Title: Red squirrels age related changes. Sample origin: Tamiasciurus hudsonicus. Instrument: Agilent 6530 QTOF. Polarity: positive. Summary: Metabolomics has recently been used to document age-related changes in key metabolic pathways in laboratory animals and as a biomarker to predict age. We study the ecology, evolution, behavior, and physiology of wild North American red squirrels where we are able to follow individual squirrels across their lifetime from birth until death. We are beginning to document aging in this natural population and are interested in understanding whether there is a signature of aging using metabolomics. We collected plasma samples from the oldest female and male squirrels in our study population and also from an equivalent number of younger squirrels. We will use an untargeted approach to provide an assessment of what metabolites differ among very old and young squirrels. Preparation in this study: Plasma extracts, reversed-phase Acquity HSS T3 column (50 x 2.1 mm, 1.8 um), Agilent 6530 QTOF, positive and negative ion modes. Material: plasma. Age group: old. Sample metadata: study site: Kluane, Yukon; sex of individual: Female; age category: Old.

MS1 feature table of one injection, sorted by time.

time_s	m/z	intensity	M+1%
1388	529.407	3.8e3	-
1388	399.317	2.9e3	-
1388	493.215	2.9e3	-
1389	566.420	9.4e3	-
1389	836.551	5.1e3	-
1389	820.581	2.8e3	-
1389	416.374	1.5e4	-
1389	473.244	5.8e3	-
1389	498.268	5.6e3	39
1389	409.278	4.8e3	-
1389	71.086	4.7e3	-
1389	57.070	3.3e3	-
1389	225.648	2.9e3	-
1390	364.265	1.2e4	-
1390	269.228	1.1e4	24
1390	259.192	1.1e4	-
1390	249.185	6.8e3	-
1390	377.323	6.4e3	-
1390	402.356	6.1e3	-
1390	812.554	6.0e3	-
1390	129.054	5.1e3	-
1390	137.131	4.2e3	-
1390	147.067	3.8e3	-
1390	363.289	3.5e3	-
1390	388.341	3.1e3	-
1390	235.170	1.0e4	-
1390	181.121	7.9e3	-
1390	497.364	7.8e3	-
1390	856.575	5.3e3	-
1390	520.348	3.0e3	-
1390	121.098	2.8e3	-
1391	513.330	6.0e3	-
1391	858.582	3.5e3	57
1391	637.455	3.0e3	40
1391	864.685	2.8e3	-
1391	401.343	1.4e4	-
1391	538.421	9.1e3	36
1391	413.749	4.1e3	-
1391	463.366	2.9e3	-
1392	440.374	1.8e4	-
1392	485.363	1.0e4	33
1392	603.297	3.0e3	-
1392	245.226	1.5e4	19
1392	367.335	1.3e4	29
1392	385.346	5.3e3	-
1392	580.435	4.5e3	-
1392	185.152	4.5e3	-
1392	199.169	4.2e3	-
1392	171.137	4.1e3	-
1392	461.865	4.1e3	-
1392	225.185	3.3e3	-
1392	448.352	3.2e3	-
1392	337.172	3.1e3	-
1392	157.123	3.1e3	-
1392	213.183	2.9e3	-
1393	459.351	5.0e3	57
1393	375.293	3.6e3	-
1393	627.398	3.3e3	-
1393	197.153	3.2e3	-
1393	211.169	3.1e3	-
1393	183.136	2.8e3	-
1394	679.549	1.5e4	42
1394	937.747	1.3e4	60
1394	501.359	1.0e4	36
1394	309.245	1.0e4	43
1394	810.537	1.0e4	-
1394	380.230	7.8e3	-
1394	366.231	5.5e3	-
1394	834.581	5.1e3	-
1394	617.479	4.4e3	-
1394	861.621	2.8e3	-
1394	382.227	1.8e4	25
1394	407.309	1.8e4	29
1394	840.576	1.6e4	48
1394	467.207	1.3e4	25
1394	915.709	1.2e4	68
1394	607.498	1.0e4	45
1394	812.550	8.2e3	37
1394	444.257	6.2e3	-
1394	862.569	5.5e3	-
1394	369.235	5.2e3	36
1394	439.277	5.1e3	-
1394	864.575	4.5e3	-
1394	434.214	4.3e3	-
1394	820.574	4.1e3	50
1394	824.558	4.1e3	-
1394	546.365	3.7e3	-
1394	575.286	3.4e3	-
1394	411.248	3.3e3	-
1394	329.243	3.3e3	-
1394	808.581	2.9e3	-
1394	448.274	2.9e3	-
1394	682.523	2.9e3	-
1394	465.367	2.8e3	-
1394	381.223	2.8e3	-
1395	585.383	8.9e3	-
1395	182.630	8.3e3	-
1395	421.253	7.8e3	31
1395	427.262	6.1e3	-
1395	479.372	4.1e3	-
